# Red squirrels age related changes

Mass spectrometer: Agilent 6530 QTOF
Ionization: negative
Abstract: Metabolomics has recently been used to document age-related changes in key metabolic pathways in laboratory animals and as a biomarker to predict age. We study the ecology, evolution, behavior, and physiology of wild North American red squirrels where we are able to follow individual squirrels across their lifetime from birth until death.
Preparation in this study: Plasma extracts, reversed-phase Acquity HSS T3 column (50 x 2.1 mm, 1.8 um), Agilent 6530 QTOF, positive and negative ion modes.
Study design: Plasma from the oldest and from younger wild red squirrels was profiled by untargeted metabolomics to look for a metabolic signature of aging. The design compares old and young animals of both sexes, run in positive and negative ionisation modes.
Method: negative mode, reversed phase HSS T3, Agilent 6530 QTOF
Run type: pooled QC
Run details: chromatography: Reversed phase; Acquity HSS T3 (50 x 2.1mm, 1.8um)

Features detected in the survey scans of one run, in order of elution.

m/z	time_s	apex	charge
163.076	823	2.3e3	-
511.255	823	5.7e3	1
309.902	824	1.5e3	-
349.192	824	1.5e3	-
311.899	824	1.5e3	-
253.106	824	1.4e3	-
187.133	825	1.6e3	-
242.946	826	1.4e3	-
327.145	826	1.3e3	-
134.868	827	1.9e3	-
387.202	828	6.4e3	1
525.241	828	1.9e3	1
419.227	830	1.6e3	1
375.181	831	1.5e3	-
493.244	832	8.8e3	1
303.145	832	3.3e3	-
290.143	833	1.2e3	-
193.090	833	1.9e3	-
134.865	834	1.5e3	-
385.186	835	7.1e3	1
236.078	835	2.7e3	-
134.868	838	1.8e3	-
509.239	839	4.1e3	1
411.090	839	1.3e3	-
381.230	840	1.5e3	-
263.070	840	1.8e3	1
425.202	840	1.2e3	-
581.257	841	1.8e3	1
475.194	841	1.6e3	-
263.073	841	1.5e3	-
401.183	841	1.4e3	-
525.263	841	1.3e3	-
424.198	842	4.1e3	1
493.153	842	1.8e3	1
486.065	842	1.3e3	1
331.191	842	1.7e3	-
242.946	842	1.5e3	-
225.112	843	3.1e3	1
303.145	844	4.8e3	1
711.282	844	1.7e3	1
229.143	845	3.0e3	1
229.145	845	2.5e3	1
667.334	846	3.3e3	1
385.185	846	2.0e3	1
561.232	847	3.3e3	1
709.269	847	2.6e3	1
343.141	847	2.4e3	-
551.203	847	1.3e3	1
183.102	848	1.6e3	-
259.816	848	1.5e3	-
257.819	848	3.8e3	-
225.075	849	3.9e3	-
431.228	849	1.6e3	1
215.043	849	1.4e3	-
377.182	851	1.5e3	-
349.202	851	1.7e3	-
523.221	852	2.9e3	1
491.228	852	2.7e3	1
207.928	854	1.3e3	-
242.948	856	1.6e3	-
134.865	857	1.6e3	-
183.102	857	1.7e3	-
427.161	859	1.8e3	-
207.930	859	1.5e3	-
267.848	859	1.5e3	-
213.113	860	2.5e3	-
225.111	860	1.3e3	-
225.114	861	2.0e3	-
343.140	861	7.6e3	-
246.153	861	2.2e3	-
228.161	862	1.2e3	-
525.259	862	1.4e3	-
711.284	863	3.8e3	1
344.146	863	3.0e3	2
351.217	863	1.3e3	1
209.834	864	1.7e3	-
242.944	864	1.5e3	-
217.865	865	1.4e3	-
685.271	865	1.6e3	1
521.235	866	1.5e3	1
134.866	866	1.9e3	-
173.118	868	2.3e3	-
493.244	868	2.7e3	1
146.939	869	1.3e3	-
515.287	870	6.7e3	1
514.284	871	7.5e3	-
263.071	871	2.9e3	-
259.815	871	1.6e3	-
507.224	873	3.4e3	1
505.209	874	1.6e3	1
347.188	875	1.4e3	-
377.197	876	2.7e3	1
523.223	877	1.3e3	-
510.240	877	1.3e3	-
527.251	878	4.2e3	1
229.144	880	2.2e3	-
269.839	880	1.7e3	-
539.249	880	1.3e3	-
429.211	880	1.2e3	-
667.333	880	3.0e3	1
190.928	881	2.0e3	-
451.197	882	7.6e3	1
242.946	882	1.7e3	-
134.864	884	1.5e3	-
207.930	884	1.5e3	-
102.957	886	2.1e3	-
221.082	888	7.7e3	1
387.202	889	2.1e3	1
345.155	890	1.4e3	-
451.199	890	3.3e3	-
579.244	891	1.7e3	-
269.837	891	1.4e3	-
441.176	892	1.9e3	1
413.169	892	1.7e3	-
525.237	892	5.2e3	1
491.228	893	2.6e3	1
653.355	893	3.7e3	1
248.961	896	1.4e3	-
207.932	896	1.3e3	-
514.280	897	3.1e3	-
233.093	897	1.5e3	-
527.251	898	1.9e3	-
130.947	899	3.0e3	-
467.194	899	2.3e3	1
171.102	901	4.4e3	1
387.202	901	4.8e3	1
579.242	902	1.5e3	1
413.163	903	2.5e3	-
134.865	903	1.6e3	-
345.155	903	1.5e3	-
134.890	903	1.5e3	-
383.114	904	4.9e3	1
207.932	904	1.4e3	-
269.839	904	1.8e3	-
197.118	904	1.6e3	-
523.224	905	1.9e3	-
429.198	905	1.3e3	1
525.244	906	2.3e3	-
237.110	906	1.6e3	-
226.144	907	1.9e3	-
581.257	908	2.1e3	1
433.239	908	1.2e3	-
221.843	909	1.6e3	-
361.202	909	1.4e3	-
207.836	910	4.6e3	-
217.865	910	1.8e3	-
525.258	910	1.4e3	-
255.822	910	3.9e3	1
215.868	910	2.2e3	-
233.862	910	1.3e3	-
259.816	911	1.3e3	-
351.217	911	1.3e3	-
493.244	911	2.0e3	1
427.195	911	2.0e3	1
163.896	911	1.2e3	-
164.836	912	1.7e3	-
673.308	912	1.6e3	1
160.842	912	5.3e3	-
287.103	913	6.3e3	1
129.092	913	5.1e3	-
265.121	913	4.5e3	1
354.009	913	4.1e3	1
365.120	913	3.8e3	-
345.166	913	3.6e3	-
167.144	913	2.0e3	-
549.264	913	1.8e3	1
539.238	913	1.5e3	1
197.809	913	1.3e3	-
481.277	913	4.4e3	1
389.986	913	3.5e3	1
359.103	913	3.2e3	1
459.296	913	2.5e3	1
374.067	913	1.8e3	-
355.091	913	1.6e3	-
162.839	914	4.8e3	-
359.184	914	2.7e3	1
325.134	914	2.1e3	-
329.070	914	1.6e3	-
251.096	914	5.7e3	1
415.196	914	1.8e3	1
525.250	915	1.4e3	-
219.847	915	2.3e3	-
265.851	916	2.0e3	-
509.239	916	8.6e3	-
577.229	916	1.3e3	1
221.118	917	5.5e3	1
187.133	917	1.7e3	-
271.835	917	1.4e3	-
441.177	918	2.1e3	1
291.158	918	2.2e3	-
360.239	919	5.4e3	1
193.089	919	2.8e3	-
523.225	920	2.3e3	-
683.255	920	1.3e3	1
329.161	922	4.1e3	1
134.891	924	1.4e3	-
125.873	924	1.5e3	-
399.192	926	1.8e3	-
199.134	927	1.9e3	-
409.222	927	1.7e3	1
205.839	929	4.9e3	-
510.251	930	4.3e3	-
427.198	930	1.5e3	-
689.304	931	3.1e3	1
269.140	931	1.9e3	-
267.848	932	1.4e3	-
305.160	934	2.2e3	1
271.154	934	1.9e3	-
129.128	934	1.9e3	-
134.865	935	1.6e3	-
242.945	936	1.8e3	-
351.088	936	1.4e3	-
391.212	936	4.5e3	1
381.184	936	2.3e3	1
581.257	936	1.4e3	1
313.119	937	1.6e3	-
253.107	937	1.6e3	-
173.118	937	7.2e3	1
229.144	938	1.7e3	-
201.145	939	1.5e3	-
265.851	939	1.7e3	-
207.930	940	1.6e3	-
359.186	941	2.2e3	-
523.252	942	1.9e3	1
512.259	942	4.0e3	-
227.128	943	3.8e3	1
495.259	944	1.4e3	1
547.219	945	1.8e3	1
453.214	945	3.0e3	1
357.155	945	2.4e3	-
441.177	946	5.0e3	1
514.283	947	7.3e3	1
401.215	948	2.0e3	-
387.202	948	1.8e3	-
313.119	948	4.6e3	1
533.238	948	1.5e3	-
291.066	949	6.7e3	1
411.237	950	1.6e3	1
427.197	950	2.2e3	1
271.834	951	1.5e3	-
317.160	951	3.0e3	1
207.931	951	1.4e3	-
146.938	951	1.3e3	-
187.134	954	4.9e3	1
535.252	954	1.5e3	1
267.847	954	1.3e3	-
272.169	955	1.8e3	-
265.854	955	1.5e3	-
275.092	955	1.3e3	-
509.241	956	5.9e3	1
253.144	956	5.8e3	1
429.201	957	2.0e3	-
273.077	957	1.2e3	-
453.213	958	4.1e3	1
687.286	960	2.0e3	1
530.280	961	3.2e3	1
689.303	961	2.6e3	1
226.145	962	2.3e3	-
377.217	962	1.6e3	-
511.255	962	7.9e3	-
331.156	962	2.3e3	-
393.225	963	1.7e3	1
263.071	963	1.6e3	-
221.096	963	1.5e3	-
315.077	963	1.5e3	-
243.076	963	5.0e3	1
329.161	964	5.6e3	1
321.094	964	1.5e3	-
371.242	964	1.4e3	-
167.107	964	1.6e3	-
507.225	965	2.1e3	1
469.208	965	5.1e3	1
413.214	966	1.3e3	1
401.217	969	1.7e3	-
397.153	969	1.5e3	-
545.204	969	3.4e3	1
257.176	971	5.6e3	1
533.236	972	4.7e3	1
565.263	972	2.1e3	1
529.300	972	1.7e3	1
427.197	972	8.1e3	1
265.852	972	2.0e3	-
515.284	974	1.6e3	-
669.278	975	1.6e3	1
493.244	975	1.2e3	1
507.225	976	2.2e3	1
345.228	976	2.0e3	-
207.931	977	1.4e3	-
401.217	977	3.6e3	1
217.865	977	1.7e3	-
248.961	979	1.4e3	-
491.301	981	8.6e3	1
527.276	981	1.6e3	1
982.991	983	1.2e3	-
689.302	983	3.1e3	-
775.678	984	2.8e3	1
571.214	984	1.4e3	-
509.246	985	3.6e3	1
690.307	985	1.2e3	-
242.947	986	1.9e3	-
209.834	988	1.7e3	-
431.193	989	2.0e3	1
497.275	989	1.3e3	-
493.244	990	2.9e3	1
259.816	990	1.3e3	-
535.256	990	2.1e3	1
146.935	990	1.3e3	-
513.188	991	1.4e3	1
187.134	991	7.2e3	1
523.217	991	4.5e3	1
275.167	994	3.1e3	-
651.338	996	1.2e3	1
530.279	996	3.5e3	1
427.197	997	3.5e3	1
514.284	997	3.5e3	1
431.175	998	1.4e3	-
242.948	998	1.5e3	-
146.937	998	1.2e3	-
509.257	999	1.8e3	1
413.217	999	1.4e3	-
279.866	1000	1.3e3	-
415.197	1001	4.5e3	1
321.168	1002	1.7e3	-
646.323	1002	2.5e3	1
207.931	1003	1.5e3	-
229.144	1004	4.6e3	-
239.129	1005	6.5e3	1
399.231	1005	1.7e3	-
495.259	1006	2.4e3	-
221.843	1008	1.2e3	-
637.359	1009	5.2e3	1
347.174	1009	1.3e3	-
345.228	1010	1.6e3	-
242.945	1010	2.0e3	-
174.956	1011	7.5e3	-
279.866	1011	1.4e3	-
547.219	1011	2.5e3	1
255.160	1013	8.1e3	1
333.207	1013	2.0e3	-
493.245	1014	3.4e3	1
257.175	1014	2.5e3	1
507.225	1014	1.7e3	1
455.230	1016	5.4e3	1
509.254	1016	3.7e3	1
653.354	1016	1.5e3	1
514.284	1017	1.4e3	1
215.869	1018	2.1e3	-
509.265	1018	2.7e3	-
479.153	1019	1.3e3	-
411.164	1020	7.3e3	1
379.153	1020	2.5e3	-
687.360	1020	1.4e3	1
401.137	1021	3.1e3	1
134.891	1021	2.1e3	-
110.978	1021	1.3e3	-
265.853	1022	1.7e3	-
231.160	1022	1.4e3	-
511.257	1022	2.8e3	1
329.174	1022	2.8e3	-
347.173	1024	2.0e3	-
335.221	1024	1.9e3	1
637.358	1024	1.4e3	1
407.279	1025	1.7e3	1
327.217	1025	1.3e3	-
498.289	1026	3.2e3	1
413.218	1026	2.7e3	1
495.260	1026	2.1e3	-
405.213	1026	1.8e3	1
221.845	1026	1.5e3	-
239.128	1027	2.5e3	-
285.207	1027	8.3e3	1
201.149	1029	2.7e3	-
493.244	1029	3.0e3	1
333.207	1030	2.4e3	1
507.225	1030	1.7e3	-
345.207	1031	1.5e3	-
330.237	1031	1.8e3	-
402.250	1032	2.4e3	-
330.240	1033	1.6e3	-
509.272	1034	3.1e3	-
215.165	1034	2.5e3	-
323.184	1034	4.8e3	1
228.160	1034	1.6e3	-
175.022	1035	1.8e3	-
514.280	1037	3.9e3	1
279.866	1037	1.4e3	-
512.269	1038	9.0e3	1
671.293	1038	1.3e3	1
415.232	1038	1.2e3	-
651.338	1038	1.7e3	-
511.259	1038	1.7e3	-
242.948	1038	1.6e3	-
235.925	1038	1.3e3	-
477.249	1039	2.6e3	1
207.931	1040	1.3e3	-
213.149	1040	2.8e3	1
221.844	1040	1.4e3	-
496.271	1041	1.2e3	-
248.963	1041	1.4e3	-
255.080	1042	2.0e3	-
